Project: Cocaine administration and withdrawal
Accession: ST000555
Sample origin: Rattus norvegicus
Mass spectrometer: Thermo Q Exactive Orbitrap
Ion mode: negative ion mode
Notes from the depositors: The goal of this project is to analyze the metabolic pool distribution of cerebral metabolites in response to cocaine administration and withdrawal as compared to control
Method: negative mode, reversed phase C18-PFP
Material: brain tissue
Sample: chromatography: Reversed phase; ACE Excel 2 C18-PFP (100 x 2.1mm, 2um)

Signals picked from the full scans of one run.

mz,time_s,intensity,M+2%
490.3,312,8.5e3,-
792.3,312,8.2e3,-
910.4,312,7.1e3,-
986.1,312,6.5e3,-
287.0,313,3.8e4,-
277.2,313,3.0e4,-
461.3,313,2.8e4,-
889.7,313,1.6e4,-
565.3,313,1.5e4,-
864.2,313,9.9e3,-
198.2,313,9.7e3,-
542.3,313,9.3e3,-
726.4,313,8.4e3,-
891.3,313,7.7e3,-
496.4,313,7.5e3,-
205.1,313,6.8e3,-
357.1,313,5.2e4,-
403.2,313,3.0e4,-
862.3,313,2.9e4,-
450.4,313,2.5e4,-
358.2,313,2.3e4,-
981.2,313,2.0e4,-
243.3,313,2.0e4,-
121.0,313,1.3e4,-
833.6,313,1.2e4,-
483.4,313,1.1e4,-
372.2,313,1.1e4,-
349.1,313,1.1e4,-
898.6,313,7.6e3,-
897.3,313,7.6e3,-
694.3,313,7.1e3,-
851.1,313,6.9e3,-
859.5,313,6.9e3,-
207.1,313,6.3e3,-
685.2,314,5.1e4,-
452.1,314,2.6e4,-
371.1,314,2.5e4,-
457.3,314,2.4e4,-
617.5,314,1.6e4,-
307.3,314,1.6e4,-
